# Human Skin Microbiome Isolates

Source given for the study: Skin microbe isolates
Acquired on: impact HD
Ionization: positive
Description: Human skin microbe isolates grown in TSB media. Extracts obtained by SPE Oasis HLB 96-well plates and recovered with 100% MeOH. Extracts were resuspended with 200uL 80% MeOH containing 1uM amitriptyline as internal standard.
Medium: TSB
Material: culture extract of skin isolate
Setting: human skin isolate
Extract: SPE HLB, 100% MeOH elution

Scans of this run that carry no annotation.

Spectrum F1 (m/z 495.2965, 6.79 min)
495.2969|100%
441.2197|5%
493.2237|5%
184.8695|4%
181.0643|4%
237.0967|3%
435.1888|3%
209.0610|3%
123.0148|3%
251.0354|3%
267.1079|3%
263.1126|3%

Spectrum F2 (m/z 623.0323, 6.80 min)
540.0039|100%
623.0311|92%
477.9843|40%
558.0153|31%
475.9897|23%
393.9632|20%
455.9829|16%
415.9651|15%
413.9708|12%
331.9447|11%
541.0073|9%
351.9523|8%
457.9785|7%
289.9316|6%
353.9479|6%
478.9876|5%
333.9391|5%
287.9370|4%
291.9279|4%
269.9250|4%
245.9229|4%
559.0184|4%

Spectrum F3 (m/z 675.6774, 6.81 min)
338.3323|100%
321.3055|30%
339.3364|24%
303.2948|16%
322.3091|8%
97.0749|8%
111.0926|7%
109.0770|6%
163.1283|6%
121.0787|6%
135.0957|6%
304.2971|5%
156.1174|5%
149.1110|5%
83.0581|5%
123.0926|5%
95.0592|4%
128.0835|4%
226.2011|4%
111.0554|4%
191.1624|4%
184.1486|4%

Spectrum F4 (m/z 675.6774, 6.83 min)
338.3322|100%
321.3053|31%
339.3351|25%
303.2947|18%
322.3106|10%
83.0574|7%
523.4685|7%
149.1122|7%
111.0928|6%
109.0757|6%
135.0937|6%
304.2976|6%
128.0828|6%
97.0753|6%
170.1340|5%
163.1272|5%
212.1838|5%
95.0583|5%
156.1184|4%
114.0667|4%
111.0552|4%
125.1090|4%

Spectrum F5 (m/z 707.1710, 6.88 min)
707.1705|100%
551.5036|5%
537.4887|4%
355.0567|4%
356.0610|3%
703.5472|3%
431.0822|3%
705.3670|2%
301.0458|2%
552.5059|2%
223.0560|2%
361.0209|2%
705.5492|2%
705.4850|2%
299.2479|2%
704.5079|2%
162.8866|2%
359.0203|2%
551.3311|2%
194.9858|2%

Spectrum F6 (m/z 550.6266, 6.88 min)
550.6261|100%
547.3396|3%
509.3132|3%
184.8712|2%
64.9461|2%
172.9614|2%
548.3726|2%
298.3360|2%
411.1403|2%
487.4135|2%
256.2525|2%

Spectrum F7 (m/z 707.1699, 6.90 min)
707.1713|100%
357.0552|3%
537.4832|3%
355.0586|2%
299.0494|2%
284.9962|2%
551.5010|2%
359.0182|2%
223.0516|2%
184.8694|2%
301.0512|1%
431.0806|1%
283.0319|1%
705.4974|1%
704.4879|1%
200.9374|1%
551.3273|1%
607.3926|1%
224.0446|1%
705.3932|1%
167.0350|1%
282.0483|1%

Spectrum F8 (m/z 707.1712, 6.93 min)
707.1695|100%
705.3821|4%
537.4881|3%
357.0616|3%
356.0586|3%
301.0467|2%
360.0255|2%
286.9982|2%
551.4995|2%
705.5213|1%
300.0506|1%
355.0645|1%
359.0159|1%
123.0179|1%
495.2665|1%
705.5668|1%
281.0398|1%
361.0190|1%
373.0741|1%
99.0539|1%
196.9764|1%
663.4564|1%

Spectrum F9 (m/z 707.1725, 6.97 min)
707.1693|100%
551.4998|16%
537.4897|15%
538.4869|9%
184.8722|9%
704.4337|9%
705.4182|7%
552.5040|7%
553.5027|7%
705.3818|7%
705.5160|6%
551.3233|5%

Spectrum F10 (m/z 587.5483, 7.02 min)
587.5479|100%
519.2606|9%
184.8704|6%
585.4786|6%
520.2624|5%
558.0110|4%
585.5255|4%
80.9201|4%
250.1630|3%
343.1556|3%

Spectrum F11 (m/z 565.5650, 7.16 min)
282.2675|100%
310.3002|99%
311.3032|36%
299.2950|24%
283.2725|23%
281.2824|20%
327.3269|15%
309.3143|14%
300.2973|10%
184.8699|7%
565.5684|7%
267.2552|7%
312.3119|7%
284.2850|6%
563.3979|5%
563.3508|5%
563.3141|4%
295.1438|4%
209.0617|3%
123.0202|3%
505.2796|3%
563.2687|3%

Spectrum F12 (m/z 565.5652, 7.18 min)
282.2686|100%
310.2997|96%
311.3041|20%
283.2709|20%
309.3155|16%
281.2849|14%
327.3254|13%
299.2949|11%
284.2824|6%
300.3019|6%
565.5674|5%
328.3316|5%
563.3891|4%
312.3059|4%
184.8708|3%
267.2572|2%
563.3067|2%
226.9355|2%

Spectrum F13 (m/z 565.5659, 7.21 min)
310.3012|100%
282.2670|87%
311.3042|23%
309.3153|19%
283.2703|19%
327.3292|17%
299.2945|15%
281.2823|13%
284.2800|7%
563.3741|4%
328.3330|4%
565.5626|4%
312.3140|3%
181.0625|3%
184.8751|3%
300.2991|2%

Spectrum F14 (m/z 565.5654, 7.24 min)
282.2676|100%
310.3007|81%
311.3031|22%
299.2953|20%
283.2708|19%
309.3163|18%
327.3261|17%
281.2834|17%
328.3297|6%
284.2771|5%
312.3152|5%
565.5670|4%
563.3813|3%
300.2971|3%
267.2531|3%
184.8703|2%
226.9351|2%

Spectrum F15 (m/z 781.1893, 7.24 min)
781.1900|100%
357.0567|8%
355.0612|7%
116.1200|5%
299.0582|5%
223.0473|4%
356.0627|4%
777.5725|3%
286.9958|3%
361.0203|3%
269.1259|2%
122.0749|2%
225.0265|2%
300.0500|2%
149.0244|2%
195.0796|2%
301.0437|2%
211.0770|2%

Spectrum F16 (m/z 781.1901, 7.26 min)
781.1914|100%
357.0632|5%
355.0593|4%
116.1188|3%
359.0167|3%
300.0524|3%
356.0609|2%
299.0549|2%
223.0479|2%
361.0115|2%
224.0450|2%
225.0424|2%
184.8714|2%
777.6018|2%
371.0967|2%
297.0679|1%
373.0901|1%
372.0928|1%
207.0157|1%
779.4902|1%
431.0872|1%
778.5715|1%

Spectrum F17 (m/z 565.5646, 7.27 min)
282.2680|100%
310.2993|94%
311.3029|24%
283.2717|24%
299.2950|23%
281.2845|20%
327.3275|17%
309.3145|15%
328.3311|5%
284.2834|5%
300.3001|5%
565.5656|4%
563.3776|3%
312.3083|2%

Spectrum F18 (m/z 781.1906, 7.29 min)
781.1918|100%
355.0634|8%
116.1191|5%
779.5216|5%
223.0465|4%
357.0598|4%
198.9535|4%
122.0734|4%
205.1030|4%
356.0583|3%
778.5838|3%
431.0959|3%
295.0858|3%
200.9337|3%
283.0322|3%
299.0559|3%
286.9940|3%
777.5554|3%
105.0443|3%

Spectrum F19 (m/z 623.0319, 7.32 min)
623.0312|100%
540.0038|100%
477.9859|46%
558.0157|36%
393.9641|24%
455.9848|23%
475.9899|22%
415.9658|15%
413.9686|15%
331.9445|15%
289.9314|11%
351.9513|11%
541.0077|8%
457.9747|7%
329.9492|6%
269.9238|6%
291.9286|6%
353.9455|6%
287.9375|6%
125.9670|5%
290.9164|5%
391.9662|5%

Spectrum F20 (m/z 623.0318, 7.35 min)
540.0038|100%
623.0323|97%
477.9872|43%
558.0163|32%
393.9638|26%
455.9839|22%
475.9901|20%
415.9644|14%
413.9733|12%
541.0064|11%
331.9419|10%
351.9502|9%
289.9311|7%
290.9183|6%
269.9263|5%
125.9682|5%
287.9356|5%
329.9476|5%
457.9755|5%
559.0176|5%
274.9190|4%
478.9825|4%

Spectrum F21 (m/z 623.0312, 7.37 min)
540.0042|100%
623.0321|95%
558.0135|34%
477.9857|31%
393.9631|24%
475.9903|21%
455.9845|16%
331.9443|13%
413.9715|12%
415.9674|11%
541.0089|11%
457.9804|9%
351.9517|9%
269.9216|7%
289.9309|6%
373.9558|5%
290.9150|5%
353.9457|5%
329.9493|4%
125.9681|4%
287.9387|4%
333.9381|4%

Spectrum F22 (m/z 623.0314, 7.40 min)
540.0035|100%
623.0307|87%
477.9853|38%
558.0150|33%
393.9620|22%
475.9904|21%
455.9815|18%
415.9662|17%
413.9709|16%
331.9448|13%
351.9504|13%
541.0084|10%
457.9769|9%
289.9295|7%
269.9246|6%
373.9571|6%
288.9206|5%
292.9099|5%
395.9562|5%
352.9334|5%
291.9297|4%
290.9159|4%

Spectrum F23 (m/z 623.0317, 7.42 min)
540.0028|100%
623.0309|100%
477.9860|41%
558.0157|32%
393.9645|28%
475.9908|22%
455.9848|21%
415.9692|20%
413.9700|15%
331.9439|14%
351.9504|12%
541.0059|10%
289.9328|7%
457.9781|7%
373.9543|7%
353.9504|6%
290.9179|6%
287.9361|5%
478.9836|4%
309.9412|4%
559.0182|4%
125.9683|4%

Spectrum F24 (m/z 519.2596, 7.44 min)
519.2601|100%
517.3741|14%
90.9506|4%
184.8728|4%
517.4219|3%
253.1317|3%
516.3754|3%
343.2216|3%
193.0646|3%

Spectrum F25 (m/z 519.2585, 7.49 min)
519.2567|100%
517.3710|10%
517.4566|7%
516.4309|4%
184.8715|4%
517.2776|3%
333.1942|3%
177.0658|3%

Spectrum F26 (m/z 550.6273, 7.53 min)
550.6276|100%
298.3344|5%
184.8715|2%
313.1643|2%
209.9281|2%
123.0184|2%
172.9600|2%
263.1140|2%
299.3324|2%
489.2737|2%
211.0789|2%
343.2191|2%
547.4119|1%
335.1736|1%
193.0663|1%
548.5290|1%
548.6084|1%

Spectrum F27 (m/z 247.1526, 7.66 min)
124.0639|100%
148.0661|31%
165.0939|10%
107.0350|6%
83.0324|4%
149.0664|3%
125.0683|2%

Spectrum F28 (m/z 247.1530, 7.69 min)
124.0642|100%
148.0658|36%
165.0934|11%
125.0664|6%
107.0351|6%
189.0933|5%
149.0681|3%
83.0316|2%
66.0034|2%

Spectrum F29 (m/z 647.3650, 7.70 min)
647.3638|100%
645.4995|5%
645.5529|4%
240.9501|4%
645.3508|4%
644.5778|3%
226.9335|3%
158.9436|2%
267.1104|2%
90.9505|2%
645.4299|2%

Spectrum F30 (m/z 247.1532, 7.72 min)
124.0638|100%
148.0659|28%
165.0929|10%
125.0677|9%
107.0352|5%
83.0336|3%
189.0953|2%

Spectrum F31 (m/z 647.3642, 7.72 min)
647.3644|100%
158.9448|3%
645.5298|3%
645.4598|2%
587.5425|2%
226.9329|2%
519.2664|2%

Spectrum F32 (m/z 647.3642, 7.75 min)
647.3631|100%
645.5001|2%
172.9610|1%
240.9484|1%
158.9433|1%
90.9494|1%
132.9639|1%
645.3332|1%
226.9391|1%
193.0665|1%
585.3665|1%

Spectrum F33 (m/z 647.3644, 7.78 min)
647.3633|100%
608.4248|2%
645.4888|2%
645.5538|2%
158.9424|1%
200.9354|1%
644.5369|1%
172.9612|1%
609.4267|1%
104.9647|1%
645.3265|1%
645.3922|1%
240.9541|1%
181.0617|1%
195.0813|1%
90.9489|1%
123.0192|1%
295.1391|1%
435.1924|1%
519.2627|1%
309.1213|1%
304.9734|1%

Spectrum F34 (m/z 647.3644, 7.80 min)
647.3634|100%
608.4210|10%
158.9445|9%
226.9353|8%
645.5038|6%
645.5577|4%
609.4251|4%
645.3675|4%
240.9536|4%
196.9747|2%
353.1789|2%
325.1526|2%

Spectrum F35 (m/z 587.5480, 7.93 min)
587.5474|100%
519.2576|27%
585.4479|14%
520.2661|14%
585.5215|6%
90.9493|6%
158.9445|6%
474.3075|5%
497.2795|4%
146.9790|3%
585.3593|3%
579.9278|3%
226.9335|2%
530.3757|2%
584.2540|2%
269.1223|2%
277.0935|2%

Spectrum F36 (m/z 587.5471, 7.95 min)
587.5469|100%
519.2596|24%
585.4464|20%
520.2611|7%
497.2837|4%
158.9426|3%
123.0211|3%
521.2635|3%
226.9373|3%
90.9504|3%
499.2776|2%
498.2836|2%

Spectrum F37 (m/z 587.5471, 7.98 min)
587.5459|100%
519.2566|31%
585.4500|21%
520.2618|13%
585.5133|7%
585.3840|4%
497.2768|3%
521.2561|3%
104.9684|3%
158.9411|3%
184.8673|3%
315.1821|3%
216.9050|3%
226.9399|2%
209.0643|2%
387.1708|2%
200.9391|2%

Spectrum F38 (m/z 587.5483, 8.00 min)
587.5466|100%
519.2577|25%
585.4521|20%
520.2608|11%
585.5143|6%
226.9342|4%
317.1959|4%
315.1835|3%
132.9651|2%
196.9663|2%
352.1721|2%
261.0544|2%
497.2774|2%

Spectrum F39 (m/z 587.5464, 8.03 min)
587.5471|100%
519.2596|31%
585.4476|21%
520.2606|7%
585.5236|5%
521.2623|4%
331.9235|3%
585.3166|3%
172.9630|3%
158.9440|3%
179.0487|3%
497.2732|2%
184.8691|2%
240.9499|2%
585.2407|2%

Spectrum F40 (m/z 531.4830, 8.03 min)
531.4843|100%
158.9441|16%
90.9497|13%
226.9372|9%
529.3730|8%
529.4100|6%
176.9912|6%
447.3663|6%
529.4722|6%
120.9646|5%
240.9554|5%
343.2152|5%
162.9780|5%
191.0127|5%
197.0632|5%

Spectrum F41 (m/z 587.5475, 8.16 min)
587.5482|100%
585.4485|56%
519.2584|30%
520.2607|13%
585.5259|8%
90.9490|4%
158.9427|4%
529.3849|3%
226.9376|3%
530.3908|3%
585.2861|3%
148.9597|2%
200.9336|2%
137.0346|2%

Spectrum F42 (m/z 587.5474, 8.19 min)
587.5480|100%
585.4482|52%
519.2576|29%
520.2622|14%
585.5287|5%
437.1974|4%
521.2676|4%
158.9442|3%
529.3793|3%
497.2747|3%
90.9498|3%
237.0946|2%
172.9580|2%
200.9366|2%
313.1533|2%
209.0610|2%
385.1697|2%

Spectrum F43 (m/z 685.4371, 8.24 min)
685.4374|100%
683.4245|1%

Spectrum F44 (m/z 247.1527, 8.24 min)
124.0640|100%
148.0658|24%
107.0364|10%
165.0938|7%
149.0671|4%

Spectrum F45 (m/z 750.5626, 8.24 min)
88.0852|100%
685.4373|66%
226.9351|27%
686.4373|26%
158.9431|16%
240.9534|13%
687.4426|9%
709.3763|8%
172.9619|7%
212.9963|6%
254.9714|6%
200.9352|6%
437.1978|6%
711.3723|6%
710.3902|5%

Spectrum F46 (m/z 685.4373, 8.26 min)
685.4368|100%

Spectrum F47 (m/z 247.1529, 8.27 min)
124.0639|100%
148.0666|32%
107.0361|12%
165.0952|8%
83.0334|6%
125.0662|4%
189.0942|3%
149.0628|2%

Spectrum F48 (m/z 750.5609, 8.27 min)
685.4364|100%
88.0853|100%
686.4420|35%
226.9358|9%
687.4437|8%
89.0888|6%
709.3798|5%
747.5645|3%
214.9516|3%
712.3851|3%
240.9582|2%
175.0125|2%
367.8107|2%

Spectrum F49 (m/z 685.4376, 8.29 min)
685.4377|100%

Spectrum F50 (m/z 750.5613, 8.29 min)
88.0852|100%
685.4359|85%
686.4390|24%
687.4433|7%
89.0897|6%
226.9352|5%
240.9509|4%
710.3853|3%
158.9432|3%
551.3270|3%
709.3878|2%
255.1068|2%

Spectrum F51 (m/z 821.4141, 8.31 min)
685.4373|100%
686.4419|52%
687.4454|15%
158.1697|2%

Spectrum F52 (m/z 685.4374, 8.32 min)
685.4374|100%

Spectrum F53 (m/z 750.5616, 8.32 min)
88.0850|100%
685.4377|100%
686.4391|28%
89.0883|10%
687.4388|6%
226.9389|4%
240.9503|3%

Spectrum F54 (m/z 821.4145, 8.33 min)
685.4369|100%
686.4403|58%
687.4420|10%

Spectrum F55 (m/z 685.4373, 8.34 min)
685.4377|100%

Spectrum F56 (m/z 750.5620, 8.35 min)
88.0852|100%
685.4379|94%
686.4410|28%
687.4443|8%
89.0881|5%
226.9354|3%
240.9505|2%
703.4488|2%

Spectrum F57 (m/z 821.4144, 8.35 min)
685.4360|100%
686.4396|50%
687.4440|12%
688.4449|2%

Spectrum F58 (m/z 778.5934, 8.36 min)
116.1197|100%
118.0990|10%
117.1225|10%
122.0730|3%
226.9357|2%
495.2574|2%

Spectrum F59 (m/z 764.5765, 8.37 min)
102.1023|100%
101.0456|20%
103.1055|10%
685.4406|3%
104.0819|2%

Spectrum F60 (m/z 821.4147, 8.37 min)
685.4374|100%
686.4401|51%
687.4431|11%

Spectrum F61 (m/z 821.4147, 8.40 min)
685.4377|100%
686.4412|52%
687.4459|12%

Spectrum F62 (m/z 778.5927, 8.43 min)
116.1195|100%
117.1226|11%
118.0989|10%

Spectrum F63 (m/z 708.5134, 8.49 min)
551.3268|100%
495.2615|84%
663.4508|63%
607.3868|60%
552.3304|35%
608.3998|34%
664.4588|32%
226.9371|25%
439.1981|24%
496.2659|20%
158.9424|12%
196.9789|8%
609.3993|7%
705.4549|7%
705.3810|6%
107.9438|6%
705.5189|6%
665.4488|5%
706.3914|5%
90.9492|5%
553.3300|5%
708.5084|5%
